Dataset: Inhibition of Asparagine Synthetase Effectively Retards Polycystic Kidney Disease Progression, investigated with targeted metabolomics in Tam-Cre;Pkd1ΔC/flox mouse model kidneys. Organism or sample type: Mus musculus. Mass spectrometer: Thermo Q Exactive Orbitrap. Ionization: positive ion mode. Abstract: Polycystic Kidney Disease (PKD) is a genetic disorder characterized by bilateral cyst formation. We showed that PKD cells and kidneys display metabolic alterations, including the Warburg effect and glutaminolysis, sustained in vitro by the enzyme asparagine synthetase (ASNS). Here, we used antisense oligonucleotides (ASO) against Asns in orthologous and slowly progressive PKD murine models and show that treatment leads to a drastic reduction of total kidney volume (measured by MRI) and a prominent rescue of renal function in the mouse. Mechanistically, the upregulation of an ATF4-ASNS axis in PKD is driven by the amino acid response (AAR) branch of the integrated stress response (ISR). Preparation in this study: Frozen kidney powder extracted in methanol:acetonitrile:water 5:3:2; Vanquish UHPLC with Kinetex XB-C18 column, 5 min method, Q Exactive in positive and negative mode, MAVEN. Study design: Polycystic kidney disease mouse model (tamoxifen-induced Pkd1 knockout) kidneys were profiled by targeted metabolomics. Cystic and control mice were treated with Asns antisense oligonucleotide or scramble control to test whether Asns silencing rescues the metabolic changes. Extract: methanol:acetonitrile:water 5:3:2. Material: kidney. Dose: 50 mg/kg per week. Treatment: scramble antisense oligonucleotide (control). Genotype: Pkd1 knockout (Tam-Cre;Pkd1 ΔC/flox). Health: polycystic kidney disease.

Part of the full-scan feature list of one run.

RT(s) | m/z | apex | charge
114 | 439.194 | 3.3e5 | -
114 | 358.259 | 3.0e5 | 1
114 | 181.086 | 3.0e5 | -
114 | 171.530 | 2.7e5 | -
114 | 117.960 | 2.1e5 | -
114 | 183.988 | 2.0e5 | -
114 | 441.246 | 1.9e5 | -
114 | 81.070 | 1.4e5 | -
114 | 269.138 | 1.2e5 | -
114 | 188.071 | 1.1e5 | -
114 | 107.020 | 1.1e5 | -
114 | 390.170 | 1.1e5 | -
114 | 95.086 | 9.3e4 | -
114 | 90.055 | 9.2e4 | -
114 | 112.967 | 9.0e4 | -
114 | 334.186 | 8.3e4 | -
114 | 113.060 | 7.9e4 | -
114 | 239.139 | 8.1e5 | -
114 | 516.299 | 7.7e5 | 1
114 | 480.278 | 5.3e5 | 1
114 | 202.217 | 5.2e5 | -
114 | 88.509 | 5.0e5 | -
114 | 198.149 | 3.6e5 | -
114 | 286.165 | 3.5e5 | 1
114 | 216.159 | 2.9e5 | -
114 | 308.147 | 2.4e5 | -
114 | 218.121 | 2.3e5 | -
114 | 300.290 | 2.2e5 | -
114 | 111.969 | 2.2e5 | -
114 | 97.065 | 2.1e5 | -
114 | 570.218 | 1.8e5 | -
114 | 301.027 | 1.7e5 | -
114 | 212.092 | 1.7e5 | -
114 | 312.217 | 1.6e5 | -
114 | 306.126 | 1.6e5 | -
114 | 289.631 | 1.4e5 | -
114 | 183.021 | 1.0e5 | -
114 | 128.071 | 8.3e4 | -
114 | 274.184 | 1.1e6 | 1
114 | 262.238 | 5.1e5 | -
114 | 314.233 | 4.2e5 | 1
114 | 498.289 | 4.1e5 | 1
114 | 158.986 | 2.7e5 | -
114 | 172.043 | 2.3e5 | -
114 | 533.326 | 2.2e5 | -
114 | 89.008 | 2.1e5 | -
114 | 269.211 | 1.4e5 | -
114 | 303.058 | 1.4e5 | -
114 | 109.524 | 1.1e5 | -
114 | 207.105 | 1.0e5 | -
114 | 138.055 | 9.9e4 | -
114 | 538.281 | 9.9e4 | -
114 | 116.524 | 9.4e4 | -
114 | 339.141 | 8.8e4 | -
114 | 99.014 | 1.0e6 | -
114 | 425.215 | 4.7e5 | -
114 | 380.243 | 2.1e5 | -
114 | 207.102 | 1.4e5 | -
114 | 463.123 | 1.3e5 | -
114 | 216.123 | 1.2e5 | -
114 | 291.195 | 1.2e5 | -
114 | 420.258 | 1.1e5 | -
114 | 310.664 | 1.1e5 | -
114 | 309.206 | 8.6e4 | -
114 | 512.822 | 8.1e4 | -
114 | 200.996 | 8.1e4 | -
115 | 546.355 | 7.0e5 | 1
115 | 188.128 | 4.4e5 | -
115 | 482.324 | 3.7e5 | 1
115 | 260.222 | 2.4e5 | -
115 | 324.994 | 2.3e5 | -
115 | 244.227 | 2.2e5 | -
115 | 180.990 | 2.1e5 | -
115 | 236.092 | 1.4e5 | -
115 | 143.959 | 1.2e5 | -
115 | 340.038 | 1.2e5 | -
115 | 110.522 | 1.9e6 | -
115 | 114.073 | 4.5e5 | -
115 | 345.227 | 3.2e5 | -
115 | 514.283 | 2.7e5 | 1
115 | 172.956 | 2.5e5 | -
115 | 181.122 | 2.0e5 | -
115 | 400.252 | 1.6e5 | -
115 | 300.641 | 1.3e5 | -
115 | 523.254 | 1.2e5 | -
115 | 99.014 | 9.9e5 | -
115 | 360.274 | 5.1e5 | -
115 | 302.305 | 5.1e5 | 1
115 | 335.022 | 3.4e5 | -
115 | 255.065 | 3.4e5 | -
115 | 322.165 | 2.7e5 | -
115 | 274.165 | 2.5e5 | -
115 | 289.157 | 1.7e5 | -
115 | 199.169 | 1.5e5 | -
115 | 356.114 | 1.4e5 | -
115 | 496.273 | 1.3e5 | -
115 | 296.058 | 1.2e5 | -
115 | 254.175 | 1.1e5 | -
115 | 283.263 | 8.3e4 | -
115 | 531.310 | 8.0e4 | -
115 | 199.133 | 7.9e4 | -
116 | 334.132 | 1.3e6 | 1
116 | 90.507 | 7.9e5 | -
116 | 316.121 | 4.4e5 | -
116 | 636.387 | 3.9e5 | 1
116 | 200.128 | 2.6e5 | -
116 | 315.264 | 2.5e5 | -
116 | 215.042 | 2.2e5 | -
116 | 348.148 | 1.8e5 | -
116 | 426.218 | 1.1e5 | -
116 | 326.254 | 1.0e5 | -
116 | 388.051 | 8.6e4 | -
116 | 131.035 | 8.5e4 | -
116 | 302.196 | 7.8e4 | -
116 | 130.533 | 5.9e5 | -
116 | 384.274 | 5.8e5 | -
116 | 110.521 | 5.8e5 | -
116 | 111.519 | 5.4e5 | -
116 | 90.009 | 5.3e5 | -
116 | 309.227 | 4.2e5 | -
116 | 331.209 | 2.7e5 | -
116 | 276.199 | 2.2e5 | -
116 | 208.097 | 1.6e5 | -
116 | 105.520 | 1.5e5 | -
116 | 328.248 | 1.4e5 | -
116 | 114.017 | 1.3e5 | -
116 | 89.060 | 1.3e5 | -
116 | 255.232 | 9.7e4 | -
116 | 345.657 | 9.5e4 | -
116 | 185.115 | 2.0e6 | 1
116 | 163.133 | 1.9e6 | 1
116 | 109.023 | 1.4e6 | -
116 | 316.248 | 1.2e6 | 1
116 | 131.534 | 9.0e5 | -
116 | 382.259 | 7.9e5 | 1
116 | 359.327 | 7.8e5 | 1
116 | 113.017 | 5.2e5 | -
116 | 285.076 | 3.6e5 | 1
116 | 112.520 | 3.6e5 | -
116 | 494.812 | 2.6e5 | -
116 | 306.137 | 2.4e5 | -
116 | 298.074 | 2.1e5 | -
116 | 349.258 | 1.5e5 | -
116 | 375.322 | 1.2e5 | -
116 | 129.543 | 1.2e5 | -
116 | 263.058 | 1.1e5 | -
116 | 209.013 | 1.1e5 | -
116 | 165.991 | 1.0e5 | -
116 | 108.518 | 1.0e5 | -
116 | 282.910 | 9.8e4 | -
116 | 313.237 | 8.3e4 | -
116 | 127.112 | 1.4e6 | 1
116 | 482.361 | 1.2e6 | 1
116 | 288.181 | 1.0e6 | 1
116 | 111.522 | 9.1e5 | -
116 | 184.986 | 8.5e5 | -
116 | 310.162 | 5.4e5 | -
116 | 212.164 | 5.1e5 | -
116 | 145.122 | 4.8e5 | -
116 | 230.175 | 4.5e5 | -
116 | 109.522 | 4.4e5 | -
116 | 107.070 | 4.0e5 | -
116 | 186.981 | 3.8e5 | -
116 | 300.199 | 3.7e5 | -
116 | 231.076 | 3.0e5 | -
116 | 141.983 | 2.1e5 | -
116 | 202.016 | 1.9e5 | -
116 | 167.999 | 1.4e5 | -
116 | 119.528 | 1.3e5 | -
116 | 412.242 | 1.3e5 | -
116 | 150.056 | 1.2e5 | -
116 | 178.991 | 1.1e5 | -
116 | 257.137 | 9.5e4 | -
116 | 215.128 | 8.8e4 | -
116 | 464.314 | 8.5e4 | -
116 | 289.658 | 7.9e4 | -
117 | 318.279 | 5.8e5 | -
117 | 367.209 | 4.2e5 | 1
117 | 91.505 | 3.7e5 | -
117 | 132.531 | 3.7e5 | -
117 | 110.519 | 3.5e5 | -
117 | 110.018 | 1.4e5 | -
117 | 117.028 | 1.0e5 | -
117 | 191.143 | 9.8e4 | -
117 | 385.186 | 8.8e4 | -
117 | 139.988 | 5.1e5 | -
117 | 85.076 | 4.0e5 | -
117 | 327.217 | 3.4e5 | -
117 | 650.403 | 2.3e5 | 1
117 | 211.169 | 2.1e5 | -
117 | 207.159 | 2.1e5 | -
117 | 120.026 | 1.3e5 | -
117 | 110.071 | 1.2e5 | -
117 | 242.175 | 1.0e5 | -
117 | 136.062 | 8.2e4 | -
117 | 415.261 | 4.0e5 | -
117 | 454.329 | 2.4e5 | -
117 | 268.063 | 1.4e5 | -
117 | 140.996 | 1.3e5 | -
117 | 401.761 | 1.1e5 | -
